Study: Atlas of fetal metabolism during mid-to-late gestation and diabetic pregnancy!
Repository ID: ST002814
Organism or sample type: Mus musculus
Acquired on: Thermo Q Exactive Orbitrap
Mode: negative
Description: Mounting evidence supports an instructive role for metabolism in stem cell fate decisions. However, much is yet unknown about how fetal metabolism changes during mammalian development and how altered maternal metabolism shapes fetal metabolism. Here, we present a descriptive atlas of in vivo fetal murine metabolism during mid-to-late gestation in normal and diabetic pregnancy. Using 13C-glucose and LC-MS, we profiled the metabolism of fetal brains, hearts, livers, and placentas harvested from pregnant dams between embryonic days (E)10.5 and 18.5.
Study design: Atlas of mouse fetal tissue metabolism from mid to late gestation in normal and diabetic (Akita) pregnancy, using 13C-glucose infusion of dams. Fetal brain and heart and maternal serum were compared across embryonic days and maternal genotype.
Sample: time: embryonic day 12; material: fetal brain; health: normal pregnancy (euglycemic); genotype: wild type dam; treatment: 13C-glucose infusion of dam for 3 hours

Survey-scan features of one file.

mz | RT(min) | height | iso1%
390.0343 | 5.35 | 3.7e4 | -
381.0291 | 5.35 | 3.6e4 | -
443.0443 | 5.35 | 2.9e4 | -
123.9447 | 5.35 | 2.8e4 | -
191.0322 | 5.35 | 2.6e4 | -
399.0486 | 5.35 | 2.3e4 | -
190.9974 | 5.35 | 2.2e4 | -
199.0597 | 5.35 | 2.1e4 | -
129.0370 | 5.35 | 2.0e4 | -
115.0406 | 5.35 | 1.9e4 | -
77.0128 | 5.35 | 1.9e4 | -
414.1231 | 5.35 | 1.7e4 | -
184.9678 | 5.35 | 1.5e4 | -
422.1411 | 5.35 | 1.3e4 | -
286.9899 | 5.35 | 1.2e4 | -
112.0023 | 5.35 | 1.1e4 | -
99.0068 | 5.41 | 1.9e5 | -
146.0804 | 5.41 | 1.8e5 | -
213.0000 | 5.41 | 9.1e4 | -
242.0768 | 5.41 | 9.0e4 | -
363.0723 | 5.41 | 5.2e4 | -
261.0045 | 5.41 | 3.5e4 | -
275.0009 | 5.41 | 3.1e4 | -
365.0342 | 5.41 | 3.0e4 | -
217.0142 | 5.41 | 3.0e4 | -
168.0566 | 5.41 | 2.4e4 | -
393.1150 | 5.41 | 2.4e4 | -
174.0584 | 5.41 | 2.0e4 | -
295.9936 | 5.41 | 1.8e4 | -
246.9602 | 5.41 | 1.6e4 | -
392.1655 | 5.41 | 1.6e4 | -
190.0703 | 5.41 | 1.5e4 | -
114.9563 | 5.41 | 1.3e4 | -
221.1806 | 5.41 | 1.3e4 | -
191.0090 | 5.46 | 1.2e5 | -
190.9470 | 5.46 | 6.1e4 | -
128.9780 | 5.46 | 3.8e4 | -
191.0067 | 5.46 | 3.6e4 | -
191.0540 | 5.46 | 3.1e4 | -
252.9927 | 5.46 | 2.9e4 | -
576.1602 | 5.46 | 2.4e4 | -
167.0521 | 5.46 | 2.2e4 | -
279.0970 | 5.46 | 2.2e4 | -
191.0363 | 5.46 | 2.1e4 | -
191.0024 | 5.46 | 1.8e4 | -
362.0757 | 5.46 | 1.6e4 | -
185.0552 | 5.46 | 1.6e4 | -
74.9922 | 5.46 | 1.5e4 | -
435.0867 | 5.51 | 1.2e5 | 15
191.0108 | 5.51 | 1.1e5 | -
372.9687 | 5.51 | 1.1e5 | 18
190.9893 | 5.51 | 9.7e4 | -
443.1049 | 5.51 | 9.7e4 | -
182.9542 | 5.51 | 7.1e4 | -
191.0877 | 5.51 | 6.4e4 | -
129.0016 | 5.51 | 5.5e4 | -
412.1074 | 5.51 | 4.6e4 | -
129.0122 | 5.51 | 4.5e4 | -
129.0563 | 5.51 | 3.4e4 | -
116.0561 | 5.51 | 3.3e4 | -
371.9725 | 5.51 | 3.0e4 | -
116.0657 | 5.51 | 2.8e4 | -
433.1913 | 5.51 | 2.6e4 | -
364.9830 | 5.51 | 2.5e4 | -
166.9556 | 5.51 | 2.4e4 | -
166.0452 | 5.51 | 2.1e4 | -
290.0867 | 5.51 | 1.9e4 | -
432.1047 | 5.51 | 1.8e4 | -
93.0435 | 5.51 | 1.4e4 | -
293.9957 | 5.57 | 1.0e5 | -
152.5329 | 5.57 | 6.1e4 | -
398.0983 | 5.57 | 4.0e4 | -
343.0512 | 5.57 | 3.0e4 | -
174.9760 | 5.57 | 1.5e4 | -
147.0838 | 5.57 | 1.2e4 | -
116.9268 | 5.62 | 2.0e5 | -
151.0243 | 5.62 | 1.8e5 | 7
171.0759 | 5.62 | 5.1e4 | -
433.1206 | 5.62 | 5.1e4 | -
116.0743 | 5.62 | 3.3e4 | -
302.1342 | 5.62 | 2.5e4 | -
117.9270 | 5.62 | 2.2e4 | -
116.0367 | 5.62 | 2.1e4 | -
116.0735 | 5.62 | 2.0e4 | -
350.0386 | 5.62 | 1.8e4 | -
165.9961 | 5.62 | 1.3e4 | -
128.0700 | 5.67 | 1.6e5 | -
425.1028 | 5.67 | 1.4e5 | 20
377.1398 | 5.67 | 4.5e4 | -
188.9377 | 5.67 | 3.4e4 | -
265.0429 | 5.67 | 3.3e4 | -
129.0235 | 5.67 | 2.9e4 | -
272.0174 | 5.67 | 2.6e4 | -
355.0961 | 5.67 | 2.5e4 | -
140.9763 | 5.67 | 2.3e4 | -
116.0852 | 5.67 | 2.3e4 | -
238.0925 | 5.67 | 2.0e4 | -
454.1476 | 5.67 | 1.7e4 | -
208.0683 | 5.67 | 1.6e4 | -
156.9414 | 5.67 | 1.5e4 | -
172.0961 | 5.67 | 1.5e4 | -
276.9303 | 5.67 | 1.4e4 | -
255.0585 | 5.67 | 1.4e4 | -
306.0564 | 5.67 | 1.3e4 | -
206.9484 | 5.67 | 1.2e4 | -
220.9348 | 5.67 | 1.0e4 | -
143.0444 | 5.73 | 1.2e5 | -
250.0352 | 5.73 | 1.1e5 | -
784.1460 | 5.73 | 1.0e5 | 32
122.9658 | 5.73 | 6.2e4 | -
184.9663 | 5.73 | 5.4e4 | -
391.5692 | 5.73 | 4.5e4 | -
150.0403 | 5.73 | 4.5e4 | -
207.0495 | 5.73 | 3.5e4 | -
420.1424 | 5.73 | 3.3e4 | -
192.0863 | 5.73 | 2.9e4 | -
290.0277 | 5.73 | 2.8e4 | -
115.0495 | 5.73 | 1.6e4 | -
455.0945 | 5.73 | 1.6e4 | -
336.1185 | 5.73 | 1.5e4 | -
312.0095 | 5.73 | 1.4e4 | -
298.9119 | 5.73 | 1.4e4 | -
85.0027 | 5.73 | 1.4e4 | -
192.0495 | 5.73 | 1.3e4 | -
108.0277 | 5.73 | 1.2e4 | -
122.9740 | 5.78 | 9.2e4 | -
116.0596 | 5.78 | 6.0e4 | -
215.0459 | 5.78 | 3.3e4 | -
254.0690 | 5.78 | 2.9e4 | -
209.0752 | 5.78 | 2.1e4 | -
269.0534 | 5.78 | 2.0e4 | -
258.9196 | 5.78 | 1.8e4 | -
209.0889 | 5.78 | 1.6e4 | -
173.9560 | 5.78 | 1.5e4 | -
240.0531 | 5.78 | 1.5e4 | -
214.1070 | 5.78 | 1.1e4 | -
173.0550 | 5.83 | 2.1e5 | -
149.0437 | 5.83 | 2.0e5 | -
172.9562 | 5.83 | 1.3e5 | -
206.0652 | 5.83 | 8.9e4 | -
296.0720 | 5.83 | 7.2e4 | -
194.9043 | 5.83 | 6.9e4 | -
218.0290 | 5.83 | 6.0e4 | -
145.0600 | 5.83 | 4.0e4 | -
166.0600 | 5.83 | 2.3e4 | -
342.1322 | 5.83 | 2.0e4 | -
177.0390 | 5.83 | 2.0e4 | -
114.9563 | 5.83 | 1.4e4 | -
164.0335 | 5.83 | 1.3e4 | -
201.1229 | 5.83 | 1.3e4 | -
159.1010 | 5.83 | 1.1e4 | -
254.0140 | 5.89 | 1.7e5 | -
254.0326 | 5.89 | 1.5e5 | -
88.0387 | 5.89 | 1.4e5 | -
131.0444 | 5.89 | 1.4e5 | -
212.0217 | 5.89 | 1.2e5 | -
189.0025 | 5.89 | 1.2e5 | -
187.1071 | 5.89 | 1.1e5 | -
179.0334 | 5.89 | 6.1e4 | -
292.0459 | 5.89 | 5.7e4 | -
225.0537 | 5.89 | 5.1e4 | -
114.0672 | 5.89 | 4.4e4 | -
128.0085 | 5.89 | 4.2e4 | -
236.0034 | 5.89 | 3.6e4 | -
196.0271 | 5.89 | 3.4e4 | -
189.0749 | 5.89 | 3.3e4 | -
127.9972 | 5.89 | 3.2e4 | -
114.0222 | 5.89 | 3.2e4 | -
222.0425 | 5.89 | 3.0e4 | -
172.0450 | 5.89 | 2.7e4 | -
114.0617 | 5.89 | 2.6e4 | -
154.0467 | 5.89 | 2.5e4 | -
238.0294 | 5.89 | 2.3e4 | -
235.9521 | 5.89 | 1.9e4 | -
205.0811 | 5.89 | 1.9e4 | -
283.0769 | 5.89 | 1.9e4 | -
244.1176 | 5.89 | 1.9e4 | -
228.9921 | 5.89 | 1.8e4 | -
154.9455 | 5.89 | 1.8e4 | -
166.0209 | 5.89 | 1.6e4 | -
260.0115 | 5.89 | 1.6e4 | -
96.9831 | 5.89 | 1.4e4 | -
390.9793 | 5.89 | 1.2e4 | -
170.9952 | 5.94 | 1.7e5 | -
300.0379 | 5.94 | 9.8e4 | -
413.1341 | 5.94 | 7.6e4 | -
242.0395 | 5.94 | 7.3e4 | -
106.9420 | 5.94 | 6.7e4 | -
354.0301 | 5.94 | 6.3e4 | -
226.9948 | 5.94 | 6.2e4 | -
226.0375 | 5.94 | 5.5e4 | -
272.0598 | 5.94 | 5.0e4 | -
481.1505 | 5.94 | 4.1e4 | -
473.1186 | 5.94 | 3.7e4 | -
162.0390 | 5.94 | 3.5e4 | -
218.0209 | 5.94 | 3.2e4 | -
142.9966 | 5.94 | 2.5e4 | -
117.0645 | 5.94 | 2.4e4 | -
317.1101 | 5.94 | 2.3e4 | -
215.1022 | 5.94 | 2.2e4 | -
308.0560 | 5.94 | 2.2e4 | -
201.0863 | 5.94 | 2.2e4 | -
308.0114 | 5.94 | 2.2e4 | -
339.0919 | 5.94 | 2.1e4 | -
429.1491 | 5.94 | 2.0e4 | -
406.9003 | 5.94 | 1.9e4 | -
602.2389 | 5.94 | 1.7e4 | -
234.0604 | 5.94 | 1.6e4 | -
310.1281 | 5.94 | 1.6e4 | -
343.0618 | 5.94 | 1.5e4 | -
217.0704 | 5.94 | 1.5e4 | -
188.0225 | 5.94 | 1.4e4 | -
229.0702 | 5.94 | 1.3e4 | -
132.0285 | 5.99 | 2.1e5 | 7
252.1075 | 5.99 | 1.2e5 | -
334.9897 | 5.99 | 1.1e5 | -
239.0022 | 5.99 | 1.0e5 | -
277.0849 | 5.99 | 8.9e4 | -
166.0163 | 5.99 | 7.7e4 | -
167.0114 | 5.99 | 6.7e4 | -
282.0829 | 5.99 | 6.5e4 | -
316.9792 | 5.99 | 6.0e4 | -
308.9935 | 5.99 | 5.3e4 | -
114.0407 | 5.99 | 5.2e4 | -
405.1021 | 5.99 | 5.0e4 | -
229.0466 | 5.99 | 4.9e4 | -
114.0681 | 5.99 | 4.8e4 | -
372.0917 | 5.99 | 4.8e4 | -
182.9954 | 5.99 | 4.0e4 | -
140.0005 | 5.99 | 3.8e4 | -
223.0709 | 5.99 | 3.5e4 | -
354.0813 | 5.99 | 2.8e4 | -
336.0586 | 5.99 | 2.8e4 | -
238.0057 | 5.99 | 2.8e4 | -
137.9849 | 5.99 | 2.7e4 | -
309.0985 | 5.99 | 2.6e4 | -
369.1134 | 5.99 | 2.5e4 | -
399.0945 | 5.99 | 2.3e4 | -
114.0464 | 5.99 | 2.2e4 | -
114.0597 | 5.99 | 2.2e4 | -
351.0722 | 5.99 | 2.0e4 | -
358.1059 | 5.99 | 2.0e4 | -
361.1236 | 5.99 | 2.0e4 | -
115.0510 | 5.99 | 1.9e4 | -
272.0685 | 5.99 | 1.9e4 | -
178.0528 | 5.99 | 1.9e4 | -
163.0383 | 5.99 | 1.8e4 | -
360.1037 | 5.99 | 1.7e4 | -
217.1177 | 5.99 | 1.6e4 | -
151.0383 | 5.99 | 1.5e4 | -
155.0696 | 5.99 | 1.4e4 | -
295.0826 | 6.04 | 2.0e5 | 11
137.0348 | 6.04 | 1.2e5 | -
348.0852 | 6.04 | 1.0e5 | -
135.0101 | 6.04 | 9.6e4 | -
211.0378 | 6.04 | 9.2e4 | -
135.0212 | 6.04 | 9.0e4 | -
114.0501 | 6.04 | 4.8e4 | -
252.0645 | 6.04 | 4.1e4 | -
114.0577 | 6.04 | 3.8e4 | -
135.0167 | 6.04 | 3.4e4 | -
114.0180 | 6.04 | 3.4e4 | -
114.0871 | 6.04 | 2.8e4 | -
182.9456 | 6.04 | 2.3e4 | -
331.0689 | 6.04 | 2.0e4 | -
260.1278 | 6.04 | 1.2e4 | -
341.1698 | 6.10 | 1.9e5 | 14
159.0757 | 6.10 | 6.5e4 | -
294.0864 | 6.10 | 5.0e4 | -
363.1519 | 6.10 | 4.7e4 | -
431.1679 | 6.10 | 2.8e4 | -
216.0861 | 6.10 | 2.0e4 | -
384.0826 | 6.10 | 1.9e4 | -
232.0923 | 6.10 | 1.6e4 | -
273.0271 | 6.10 | 1.6e4 | -
237.0601 | 6.10 | 1.6e4 | -
171.9985 | 6.10 | 1.5e4 | -
203.0910 | 6.10 | 1.5e4 | -
205.0701 | 6.10 | 1.4e4 | -
245.1128 | 6.15 | 1.4e5 | 14
220.0811 | 6.15 | 5.5e4 | -
339.1902 | 6.15 | 5.1e4 | -
159.0393 | 6.15 | 5.0e4 | -
356.0639 | 6.15 | 4.3e4 | -
160.0597 | 6.15 | 3.5e4 | -
175.0708 | 6.15 | 3.2e4 | -
325.1422 | 6.15 | 2.9e4 | -
166.0313 | 6.15 | 2.6e4 | -
132.0649 | 6.15 | 2.4e4 | -
160.0233 | 6.15 | 2.1e4 | -
238.0488 | 6.15 | 2.0e4 | -
157.0128 | 6.15 | 2.0e4 | -
175.0232 | 6.15 | 1.8e4 | -
287.0968 | 6.15 | 1.8e4 | -
112.9975 | 6.15 | 1.8e4 | -
325.0394 | 6.15 | 1.5e4 | -
135.0223 | 6.20 | 1.5e5 | -
120.0649 | 6.20 | 9.0e4 | -
264.0884 | 6.20 | 6.8e4 | -
182.9336 | 6.20 | 4.9e4 | -
141.0652 | 6.20 | 4.0e4 | -
355.0500 | 6.20 | 3.5e4 | -
502.2738 | 6.20 | 3.5e4 | -
365.1183 | 6.20 | 3.4e4 | -
224.9976 | 6.20 | 3.2e4 | -
290.0676 | 6.20 | 3.1e4 | -
193.0338 | 6.20 | 3.0e4 | -
290.0597 | 6.20 | 2.8e4 | -
304.1000 | 6.20 | 2.8e4 | -
180.5460 | 6.20 | 2.6e4 | -
224.0549 | 6.20 | 2.1e4 | -
94.9912 | 6.20 | 1.9e4 | -
465.2039 | 6.20 | 1.9e4 | -
291.0639 | 6.20 | 1.7e4 | -
185.0262 | 6.20 | 1.3e4 | -
163.0004 | 6.20 | 1.3e4 | -
262.1283 | 6.25 | 2.0e5 | 12
73.0279 | 6.25 | 2.0e5 | -
141.0151 | 6.25 | 1.3e5 | -
327.1577 | 6.25 | 1.1e5 | 14
160.0961 | 6.25 | 1.0e5 | -
185.0051 | 6.25 | 9.6e4 | -
236.0761 | 6.25 | 8.0e4 | -
225.0365 | 6.25 | 7.2e4 | -
544.3056 | 6.25 | 6.0e4 | -
542.3264 | 6.25 | 5.9e4 | -
347.1077 | 6.25 | 4.9e4 | -
206.1017 | 6.25 | 4.1e4 | -
183.0259 | 6.25 | 4.0e4 | -
195.0733 | 6.25 | 3.6e4 | -
410.1759 | 6.25 | 3.6e4 | -
334.1966 | 6.25 | 3.1e4 | -
344.1306 | 6.25 | 2.8e4 | -
260.1490 | 6.25 | 2.4e4 | -
201.1227 | 6.25 | 2.3e4 | -
191.0543 | 6.25 | 2.3e4 | -
263.0919 | 6.25 | 2.2e4 | -
139.0358 | 6.25 | 2.1e4 | -
97.0254 | 6.25 | 1.8e4 | -
386.1221 | 6.25 | 1.6e4 | -
103.9185 | 6.25 | 1.5e4 | -
388.1291 | 6.25 | 1.4e4 | -
209.0652 | 6.25 | 1.4e4 | -
161.0550 | 6.25 | 1.4e4 | -
125.0590 | 6.25 | 1.3e4 | -
135.0451 | 6.30 | 1.8e5 | -
173.0803 | 6.30 | 1.8e5 | -
203.1021 | 6.30 | 1.2e5 | -
135.0323 | 6.30 | 1.1e5 | -
309.0448 | 6.30 | 1.1e5 | 14
383.2015 | 6.30 | 8.6e4 | -
83.0122 | 6.30 | 6.5e4 | -
381.2222 | 6.30 | 6.4e4 | -
356.1182 | 6.30 | 5.6e4 | -
178.1068 | 6.30 | 5.3e4 | -
326.0710 | 6.30 | 5.2e4 | -
135.0483 | 6.30 | 4.9e4 | -
204.0862 | 6.30 | 4.3e4 | -
135.0365 | 6.30 | 4.0e4 | -
379.2429 | 6.30 | 2.1e4 | -
130.0129 | 6.30 | 1.9e4 | -
488.2618 | 6.30 | 1.8e4 | -
101.0337 | 6.30 | 1.7e4 | -
258.0734 | 6.30 | 1.7e4 | -
116.0335 | 6.36 | 2.1e5 | -
293.0476 | 6.36 | 1.5e5 | -
315.0914 | 6.36 | 1.3e5 | 21
345.1020 | 6.36 | 1.3e5 | -
296.1335 | 6.36 | 8.9e4 | -
190.0129 | 6.36 | 5.1e4 | -
157.0099 | 6.36 | 4.6e4 | -
406.1461 | 6.36 | 2.4e4 | -
267.0240 | 6.36 | 2.4e4 | -
390.0953 | 6.36 | 2.4e4 | -
144.1013 | 6.36 | 2.2e4 | -
227.1021 | 6.36 | 2.1e4 | -
400.1074 | 6.36 | 2.1e4 | -
182.8947 | 6.36 | 1.6e4 | -
134.9859 | 6.41 | 1.0e5 | -
346.1158 | 6.41 | 4.3e4 | -
406.1266 | 6.41 | 3.8e4 | -
313.0216 | 6.41 | 3.5e4 | -
353.0878 | 6.41 | 3.3e4 | -
332.1235 | 6.41 | 2.0e4 | -
185.1167 | 6.41 | 1.6e4 | -
146.0805 | 6.47 | 2.1e5 | -
80.9152 | 6.47 | 1.6e5 | -
78.9172 | 6.47 | 1.4e5 | -
135.0105 | 6.47 | 1.4e5 | -
323.0771 | 6.47 | 8.6e4 | -
142.9155 | 6.47 | 8.0e4 | -
140.9175 | 6.47 | 8.0e4 | -
309.0617 | 6.47 | 5.2e4 | -
299.0602 | 6.47 | 4.2e4 | -
298.0219 | 6.47 | 3.3e4 | -
292.0662 | 6.47 | 2.8e4 | -
322.0808 | 6.47 | 2.1e4 | -
184.9529 | 6.47 | 1.7e4 | -
226.0375 | 6.52 | 1.2e5 | -
216.9524 | 6.52 | 1.1e5 | -
